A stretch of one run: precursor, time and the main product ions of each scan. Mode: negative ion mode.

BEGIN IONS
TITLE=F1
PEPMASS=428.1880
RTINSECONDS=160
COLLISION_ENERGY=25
88.9481 114
99.9244 999
115.9190 166
117.9348 393
187.9971 132
191.0086 137
192.9891 117
291.8840 157
396.3942 127
END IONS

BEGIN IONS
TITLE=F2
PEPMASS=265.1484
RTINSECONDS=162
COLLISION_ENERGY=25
97.4786 195
181.7431 108
197.5165 103
246.2684 98
265.1473 999
END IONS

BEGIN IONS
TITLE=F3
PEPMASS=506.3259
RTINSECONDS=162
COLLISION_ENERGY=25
146.0759 205
219.9848 210
221.9976 244
240.1541 188
296.3241 180
309.2797 999
344.9524 220
495.4018 228
END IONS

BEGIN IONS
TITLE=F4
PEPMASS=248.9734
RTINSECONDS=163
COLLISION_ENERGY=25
112.9844 9
248.9733 999
END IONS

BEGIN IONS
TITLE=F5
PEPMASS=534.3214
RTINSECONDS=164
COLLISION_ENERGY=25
79.2352 193
97.4799 263
106.3440 141
145.8041 166
183.9192 170
187.5537 148
243.5986 186
309.2809 999
476.6744 164
END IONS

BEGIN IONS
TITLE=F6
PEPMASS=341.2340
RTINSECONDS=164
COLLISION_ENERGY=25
75.0069 185
100.9321 340
115.9192 494
158.9747 529
170.1073 163
222.8404 999
292.2639 153
295.1867 168
297.2444 690
END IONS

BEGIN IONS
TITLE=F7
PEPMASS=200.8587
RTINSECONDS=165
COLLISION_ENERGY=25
75.0067 51
97.0278 41
99.9246 232
115.0533 25
115.9198 26
139.0758 32
139.1122 123
143.1068 32
183.1023 57
189.0110 28
200.8587 999
END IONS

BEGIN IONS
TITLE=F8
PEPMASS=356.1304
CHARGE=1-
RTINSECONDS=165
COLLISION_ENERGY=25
84.0636 375
99.9239 778
115.9195 895
116.9273 487
169.1000 427
227.2023 436
255.2834 385
330.1502 999
END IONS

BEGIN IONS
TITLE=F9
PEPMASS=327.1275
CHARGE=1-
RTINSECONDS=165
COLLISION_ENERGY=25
99.9245 115
99.9404 82
100.9321 104
102.9473 116
116.9276 480
146.9376 300
209.8967 75
327.1270 999
END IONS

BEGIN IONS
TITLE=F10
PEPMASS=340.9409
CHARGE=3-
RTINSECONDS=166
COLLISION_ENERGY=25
88.2153 212
97.4761 455
100.9315 257
115.9191 315
156.5082 225
158.9746 691
160.1193 209
222.8411 999
249.7119 269
297.2431 863
322.8479 209
359.5746 199
372.3239 223
968.9153 219
END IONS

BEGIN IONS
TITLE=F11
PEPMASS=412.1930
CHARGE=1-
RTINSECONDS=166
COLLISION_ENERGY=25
99.9238 288
155.9509 413
212.0670 85
313.9096 86
412.1928 999
END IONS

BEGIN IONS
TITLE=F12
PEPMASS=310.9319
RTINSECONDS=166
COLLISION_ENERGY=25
149.0961 114
174.9553 999
197.8990 53
END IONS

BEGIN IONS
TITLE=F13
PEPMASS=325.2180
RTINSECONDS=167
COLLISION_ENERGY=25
97.4756 282
97.4814 211
174.9551 125
325.2177 999
END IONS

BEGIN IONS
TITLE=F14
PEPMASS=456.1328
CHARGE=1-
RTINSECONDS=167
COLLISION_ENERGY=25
99.9242 468
100.0029 260
127.8690 239
383.1025 999
456.1326 316
END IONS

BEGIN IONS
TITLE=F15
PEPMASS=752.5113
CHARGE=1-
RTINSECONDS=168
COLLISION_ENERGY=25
255.2325 999
626.3371 126
667.5310 343
752.5118 367
END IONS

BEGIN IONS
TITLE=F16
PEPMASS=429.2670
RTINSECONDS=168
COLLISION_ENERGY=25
100.9323 308
115.9195 999
116.9272 52
172.9542 98
255.2335 66
END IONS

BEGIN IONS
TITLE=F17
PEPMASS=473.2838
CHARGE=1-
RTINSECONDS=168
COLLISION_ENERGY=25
82.8670 58
139.9918 62
359.0861 83
473.2827 999
END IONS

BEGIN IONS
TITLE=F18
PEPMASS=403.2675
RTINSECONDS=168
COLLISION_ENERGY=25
99.9243 999
115.9196 776
166.9622 464
331.2791 527
403.2627 863
END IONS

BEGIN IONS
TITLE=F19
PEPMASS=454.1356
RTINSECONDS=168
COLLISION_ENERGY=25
125.8721 215
152.1778 141
234.9890 150
381.1071 999
END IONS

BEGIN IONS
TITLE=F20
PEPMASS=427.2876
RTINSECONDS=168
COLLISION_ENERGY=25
113.9250 420
120.0269 186
130.0424 165
133.8853 206
135.0383 164
255.2323 934
256.2347 186
371.0954 187
427.2896 999
END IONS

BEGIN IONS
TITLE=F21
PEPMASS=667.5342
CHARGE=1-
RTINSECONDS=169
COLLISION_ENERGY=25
255.2329 999
256.2368 41
667.5338 246
END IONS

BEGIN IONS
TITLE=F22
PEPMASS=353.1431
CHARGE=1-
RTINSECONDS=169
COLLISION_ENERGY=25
99.9238 129
112.1180 37
115.9196 76
116.9272 405
216.9438 49
246.1129 48
316.3495 44
341.1418 49
353.1424 999
END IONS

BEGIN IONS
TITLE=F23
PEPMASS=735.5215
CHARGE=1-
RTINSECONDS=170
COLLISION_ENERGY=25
117.0889 39
142.8788 35
220.0507 36
255.2076 84
255.2329 999
255.2594 40
256.2375 72
667.5347 483
END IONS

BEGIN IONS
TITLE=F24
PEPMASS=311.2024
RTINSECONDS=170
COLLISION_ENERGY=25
118.8456 56
146.9605 151
149.0965 123
174.9554 999
196.9138 58
205.0732 53
267.2764 65
290.8143 56
311.1992 698
END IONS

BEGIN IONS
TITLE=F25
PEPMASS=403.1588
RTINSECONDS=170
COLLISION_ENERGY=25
99.9239 999
113.1213 243
115.9192 426
116.9272 651
154.9328 256
403.1582 975
END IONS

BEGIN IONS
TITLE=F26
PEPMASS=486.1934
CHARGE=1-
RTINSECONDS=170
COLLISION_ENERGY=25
88.9944 570
99.9236 818
133.9150 707
156.8925 628
157.9674 803
185.9617 999
END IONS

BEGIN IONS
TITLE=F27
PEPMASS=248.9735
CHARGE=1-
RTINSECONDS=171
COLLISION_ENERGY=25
112.9844 10
248.9731 999
END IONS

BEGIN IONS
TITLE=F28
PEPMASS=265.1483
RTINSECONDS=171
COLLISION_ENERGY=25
139.8925 69
156.1103 68
197.8203 72
247.8906 84
265.1476 999
END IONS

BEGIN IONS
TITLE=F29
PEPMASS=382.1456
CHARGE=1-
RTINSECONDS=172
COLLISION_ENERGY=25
76.8496 399
84.1304 323
88.4745 381
91.4677 312
116.9268 500
356.1659 999
END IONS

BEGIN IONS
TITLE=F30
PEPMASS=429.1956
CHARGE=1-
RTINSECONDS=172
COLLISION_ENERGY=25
89.0780 53
99.9242 52
100.9322 326
115.9195 999
117.0188 44
172.9541 153
200.9656 53
255.2337 102
261.2466 47
429.1952 109
END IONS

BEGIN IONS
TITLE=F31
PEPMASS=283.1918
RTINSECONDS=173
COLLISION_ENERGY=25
76.2360 272
97.4755 564
97.4811 385
99.5980 246
107.7114 259
137.7444 243
152.2966 272
162.7750 275
283.1919 999
END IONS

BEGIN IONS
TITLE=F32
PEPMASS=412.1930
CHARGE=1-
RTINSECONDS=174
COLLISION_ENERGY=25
99.9246 207
155.8634 101
155.9511 372
210.9324 102
231.9361 115
412.1926 999
END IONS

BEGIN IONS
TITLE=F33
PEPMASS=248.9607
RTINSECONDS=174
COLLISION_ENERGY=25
112.9843 999
END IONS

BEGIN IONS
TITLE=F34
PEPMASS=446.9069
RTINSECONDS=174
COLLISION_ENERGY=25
174.9553 999
200.0396 122
217.0242 133
242.9437 317
292.2018 123
END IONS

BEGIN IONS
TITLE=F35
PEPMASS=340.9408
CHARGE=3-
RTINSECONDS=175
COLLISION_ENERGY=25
97.4773 415
100.9319 408
105.5026 186
106.3475 188
113.3448 170
115.9197 607
132.9588 180
141.7853 161
158.9747 824
192.1418 205
222.8408 999
297.2444 619
337.8191 191
386.3940 185
END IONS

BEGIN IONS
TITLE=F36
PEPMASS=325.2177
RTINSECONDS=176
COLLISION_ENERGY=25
97.4789 350
224.8709 160
325.2171 999
END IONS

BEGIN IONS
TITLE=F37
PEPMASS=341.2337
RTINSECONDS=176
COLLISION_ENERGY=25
75.0070 312
100.9319 230
115.9192 492
158.9748 719
213.1640 188
222.8409 579
244.3050 180
256.9536 196
288.1381 177
297.2439 999
END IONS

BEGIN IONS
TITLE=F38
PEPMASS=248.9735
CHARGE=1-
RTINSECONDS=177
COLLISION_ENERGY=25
112.9843 7
248.9732 999
END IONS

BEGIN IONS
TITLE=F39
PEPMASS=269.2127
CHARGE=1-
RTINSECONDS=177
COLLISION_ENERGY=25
155.9190 64
269.2121 999
END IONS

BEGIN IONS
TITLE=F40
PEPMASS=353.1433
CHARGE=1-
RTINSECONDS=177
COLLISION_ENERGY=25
99.9243 253
116.9270 477
134.9317 100
172.2213 106
212.8631 102
213.2312 119
339.0693 112
353.1424 999
END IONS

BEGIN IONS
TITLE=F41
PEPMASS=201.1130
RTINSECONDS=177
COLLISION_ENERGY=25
75.0068 114
97.0278 69
99.9238 255
115.9191 89
139.0752 81
139.1119 352
183.1029 92
201.1128 999
END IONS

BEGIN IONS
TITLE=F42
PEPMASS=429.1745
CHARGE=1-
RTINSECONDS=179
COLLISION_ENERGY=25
99.9246 999
115.9193 649
116.9270 548
205.9791 224
429.1758 543
END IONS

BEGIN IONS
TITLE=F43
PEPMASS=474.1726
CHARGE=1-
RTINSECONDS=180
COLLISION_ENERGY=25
112.9316 999
166.8994 969
173.9158 918
275.8151 929
393.8540 960
395.7607 902
429.1812 997
END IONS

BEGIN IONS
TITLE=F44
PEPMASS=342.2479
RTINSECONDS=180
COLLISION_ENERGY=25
99.9241 844
118.0558 521
159.9520 563
223.8406 999
END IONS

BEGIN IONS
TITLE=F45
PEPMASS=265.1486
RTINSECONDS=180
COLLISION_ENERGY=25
109.0911 165
111.0897 176
219.8454 275
265.1486 999
END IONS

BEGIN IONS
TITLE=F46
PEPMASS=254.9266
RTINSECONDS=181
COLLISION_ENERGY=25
186.9403 999
END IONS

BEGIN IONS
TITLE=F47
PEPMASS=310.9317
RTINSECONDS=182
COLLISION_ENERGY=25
78.9984 48
93.0970 48
136.9910 48
174.9554 999
241.0279 50
END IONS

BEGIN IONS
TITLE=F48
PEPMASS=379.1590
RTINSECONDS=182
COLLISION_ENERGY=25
99.9246 302
100.9320 84
115.9194 117
116.9273 409
146.9601 56
174.9555 904
195.0850 47
200.1068 40
242.9441 131
320.0540 42
379.1586 999
END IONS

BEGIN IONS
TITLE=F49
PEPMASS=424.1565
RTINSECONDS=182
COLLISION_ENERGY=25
93.9426 867
124.9594 999
146.9521 809
155.6286 921
178.7275 879
END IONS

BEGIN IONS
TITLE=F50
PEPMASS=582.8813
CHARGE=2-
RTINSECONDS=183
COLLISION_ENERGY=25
80.1354 364
97.4760 633
97.4815 459
177.2257 367
242.9436 999
332.2400 418
346.8948 418
385.4298 451
763.8403 510
942.6822 453
END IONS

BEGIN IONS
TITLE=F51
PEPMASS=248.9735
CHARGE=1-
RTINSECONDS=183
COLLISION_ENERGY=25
112.9844 9
248.9732 999
END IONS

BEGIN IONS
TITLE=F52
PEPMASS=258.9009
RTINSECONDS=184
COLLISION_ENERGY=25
97.4804 169
99.9242 223
200.8586 999
206.2749 90
END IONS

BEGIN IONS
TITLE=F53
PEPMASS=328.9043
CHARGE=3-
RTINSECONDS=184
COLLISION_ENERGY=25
90.9317 346
97.4798 284
102.9317 279
143.0602 176
146.9227 999
160.3284 189
172.5427 181
192.9289 465
265.9593 158
274.1501 164
280.0496 164
282.8550 193
580.9056 619
END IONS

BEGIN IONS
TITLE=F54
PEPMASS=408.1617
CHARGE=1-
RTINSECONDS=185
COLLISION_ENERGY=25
99.9241 999
116.9272 941
225.8796 441
346.1600 794
364.1722 695
END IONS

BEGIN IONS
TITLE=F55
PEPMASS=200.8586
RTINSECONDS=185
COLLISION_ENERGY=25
75.0069 33
97.0279 33
99.9245 187
115.9192 47
130.0941 38
139.1119 99
157.0863 34
183.0663 34
183.1021 72
183.8524 32
200.8589 999
END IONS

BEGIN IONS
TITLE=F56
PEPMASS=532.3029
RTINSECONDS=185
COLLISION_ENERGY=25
196.0395 137
263.3088 120
464.3157 999
479.0945 130
END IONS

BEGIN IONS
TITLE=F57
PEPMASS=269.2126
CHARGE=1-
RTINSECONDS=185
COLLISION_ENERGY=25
240.7679 83
269.2122 999
END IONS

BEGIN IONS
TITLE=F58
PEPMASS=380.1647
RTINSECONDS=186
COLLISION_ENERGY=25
99.9244 999
115.9195 72
116.9195 53
116.9272 96
186.8025 54
203.9218 53
278.3427 65
319.3060 58
380.1604 542
END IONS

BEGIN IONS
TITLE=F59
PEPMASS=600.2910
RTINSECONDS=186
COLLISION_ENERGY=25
95.0421 198
372.1747 238
459.1873 250
464.3151 999
511.7787 257
END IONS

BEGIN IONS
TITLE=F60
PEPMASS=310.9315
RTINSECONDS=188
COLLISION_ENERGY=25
146.9611 68
174.9552 999
243.8213 63
END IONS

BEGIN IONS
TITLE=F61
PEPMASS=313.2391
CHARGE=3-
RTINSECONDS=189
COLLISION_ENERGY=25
75.0066 999
79.2757 247
90.5512 263
99.4000 269
107.2355 280
147.0068 254
192.1642 292
248.9719 310
313.2382 847
553.7822 249
580.8756 816
773.3128 259
813.4684 253
875.7541 254
END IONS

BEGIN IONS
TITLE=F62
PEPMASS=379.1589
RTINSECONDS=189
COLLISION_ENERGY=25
99.9239 147
115.9194 71
116.9270 183
132.9382 52
137.0662 53
174.9554 999
209.8774 57
222.8259 53
224.0736 52
242.9444 140
290.8939 56
379.1569 418
END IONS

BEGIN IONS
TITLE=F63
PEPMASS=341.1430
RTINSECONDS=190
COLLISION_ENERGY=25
76.9661 72
99.9241 130
100.9322 158
115.9187 179
116.9271 367
158.9747 248
222.8405 298
282.8083 76
297.2432 474
302.0676 93
341.1422 999
END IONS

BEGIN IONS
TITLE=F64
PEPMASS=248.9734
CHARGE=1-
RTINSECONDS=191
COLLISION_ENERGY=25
112.9844 10
248.9731 999
END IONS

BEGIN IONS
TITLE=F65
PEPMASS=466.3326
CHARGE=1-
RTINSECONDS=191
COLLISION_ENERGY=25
140.0110 54
155.8869 24
197.7839 24
372.7769 23
400.9841 24
405.2790 38
466.3303 999
END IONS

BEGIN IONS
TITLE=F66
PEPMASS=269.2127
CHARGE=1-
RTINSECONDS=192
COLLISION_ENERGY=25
126.1627 81
269.2125 999
END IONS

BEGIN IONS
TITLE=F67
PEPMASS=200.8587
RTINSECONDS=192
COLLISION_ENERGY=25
75.0070 81
97.0274 52
99.9241 192
139.0764 58
139.1115 186
140.0524 52
146.9977 48
156.8943 60
157.0866 62
181.1490 51
183.1021 89
200.8588 999
END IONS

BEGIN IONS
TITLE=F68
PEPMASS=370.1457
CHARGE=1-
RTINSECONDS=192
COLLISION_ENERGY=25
115.9193 807
116.9269 620
229.7932 268
334.6603 298
344.1665 999
END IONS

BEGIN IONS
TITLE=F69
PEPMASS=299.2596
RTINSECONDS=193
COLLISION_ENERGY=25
163.9945 118
213.7677 123
299.2596 999
END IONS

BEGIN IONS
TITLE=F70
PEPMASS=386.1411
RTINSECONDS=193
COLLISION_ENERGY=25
95.8859 538
99.9240 690
112.9840 564
115.9194 999
228.0358 552
278.1272 551
END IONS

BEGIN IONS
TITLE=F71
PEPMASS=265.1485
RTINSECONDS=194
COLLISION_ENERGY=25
97.4760 157
97.4814 152
113.3281 117
122.0574 91
155.2555 97
163.3375 113
180.4229 114
202.3535 90
265.1479 999
END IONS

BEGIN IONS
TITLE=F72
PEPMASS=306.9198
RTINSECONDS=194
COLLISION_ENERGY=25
97.4789 322
102.9557 999
196.9585 172
238.8790 317
END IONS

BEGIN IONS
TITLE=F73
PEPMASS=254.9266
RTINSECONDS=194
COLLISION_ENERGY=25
84.0602 147
116.9995 165
131.0412 142
168.0162 167
186.9410 999
END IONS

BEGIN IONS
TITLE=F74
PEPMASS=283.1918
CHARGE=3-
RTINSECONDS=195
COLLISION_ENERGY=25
88.3211 242
97.4772 296
108.4845 234
127.9444 216
134.1332 267
153.4294 250
283.1916 999
285.3430 219
580.8316 663
END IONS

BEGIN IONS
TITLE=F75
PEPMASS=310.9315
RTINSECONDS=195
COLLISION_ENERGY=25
174.9552 999
185.8867 56
231.7547 55
END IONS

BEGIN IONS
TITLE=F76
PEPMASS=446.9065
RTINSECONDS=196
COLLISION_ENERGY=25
97.4776 160
174.9556 999
220.8638 154
242.9431 533
348.6059 151
END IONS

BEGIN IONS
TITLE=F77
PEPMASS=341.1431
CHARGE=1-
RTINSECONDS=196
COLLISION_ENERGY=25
75.0065 70
76.0775 67
99.9241 178
100.9324 95
115.9193 140
116.9275 330
147.9651 64
158.9745 70
222.8401 228
260.3251 62
297.2421 309
341.1430 999
END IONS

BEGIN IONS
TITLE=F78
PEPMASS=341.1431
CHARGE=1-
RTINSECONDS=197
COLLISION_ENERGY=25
99.9243 85
100.9317 113
115.9195 209
116.9272 315
158.9752 191
222.8412 298
297.2431 450
341.1430 999
END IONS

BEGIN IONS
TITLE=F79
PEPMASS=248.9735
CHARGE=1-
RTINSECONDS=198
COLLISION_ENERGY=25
112.9845 9
248.9732 999
END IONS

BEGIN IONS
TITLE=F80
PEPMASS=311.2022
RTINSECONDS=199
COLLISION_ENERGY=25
146.9604 84
174.9556 999
217.8357 59
229.9810 64
311.2012 236
END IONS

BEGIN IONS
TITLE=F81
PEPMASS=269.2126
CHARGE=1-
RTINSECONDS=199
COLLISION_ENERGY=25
113.8756 78
146.0353 75
225.1842 94
225.2244 90
269.2121 999
END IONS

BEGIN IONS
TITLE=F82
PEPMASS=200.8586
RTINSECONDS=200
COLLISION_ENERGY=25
75.0068 54
99.9240 186
101.8704 49
115.9190 66
119.0722 50
139.1121 223
157.0872 60
179.1085 50
183.1018 105
187.8561 51
200.8587 999
END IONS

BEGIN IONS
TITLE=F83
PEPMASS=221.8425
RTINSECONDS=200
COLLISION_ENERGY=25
127.9695 84
162.8389 229
185.8747 96
221.8421 999
END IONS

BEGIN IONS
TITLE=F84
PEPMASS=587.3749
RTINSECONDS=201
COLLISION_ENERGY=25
87.1466 438
88.2275 379
97.4794 941
97.9832 468
277.1237 999
END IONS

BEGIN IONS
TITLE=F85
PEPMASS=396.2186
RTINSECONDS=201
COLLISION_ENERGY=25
75.1020 54
191.9458 126
251.8845 73
396.2181 999
END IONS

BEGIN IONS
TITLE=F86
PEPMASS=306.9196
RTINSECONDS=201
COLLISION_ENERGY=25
97.4757 286
97.4807 217
97.6666 174
102.9555 999
117.5259 192
133.3738 178
222.3155 180
260.9323 195
END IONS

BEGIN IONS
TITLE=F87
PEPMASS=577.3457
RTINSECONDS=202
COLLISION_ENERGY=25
87.9924 408
177.8380 401
182.1012 406
222.0868 425
277.1233 999
END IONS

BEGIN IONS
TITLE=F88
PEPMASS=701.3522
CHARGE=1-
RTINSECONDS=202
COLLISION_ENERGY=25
79.9126 137
84.0397 119
100.9320 354
115.9195 921
158.9751 999
182.9641 153
208.8553 159
304.1672 150
309.2426 142
392.6876 143
453.7490 141
END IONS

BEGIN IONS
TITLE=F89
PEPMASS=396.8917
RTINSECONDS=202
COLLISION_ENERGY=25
86.0002 338
90.9319 454
146.9221 999
192.9279 899
END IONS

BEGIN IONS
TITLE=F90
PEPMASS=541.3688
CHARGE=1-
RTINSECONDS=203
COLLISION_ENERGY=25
159.8978 220
185.0636 250
217.9687 216
277.1223 999
281.2478 467
298.7665 211
END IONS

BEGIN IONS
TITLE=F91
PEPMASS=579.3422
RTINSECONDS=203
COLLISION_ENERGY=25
93.1250 437
193.0888 462
277.1233 999
312.6630 510
546.9161 462
END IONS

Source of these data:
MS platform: Thermo Q Exactive Orbitrap
Study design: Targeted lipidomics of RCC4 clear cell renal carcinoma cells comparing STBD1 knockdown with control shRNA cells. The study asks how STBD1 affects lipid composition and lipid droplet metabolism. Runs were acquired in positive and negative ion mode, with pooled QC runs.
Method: negative ion mode
Run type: pooled QC
This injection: chromatography: Reversed phase; ACQUITY UPLC CSH C18 (150 x 2.1mm,1.7um); sample source: Renal cancer cells (RCC4) Factor Value[Ion
Data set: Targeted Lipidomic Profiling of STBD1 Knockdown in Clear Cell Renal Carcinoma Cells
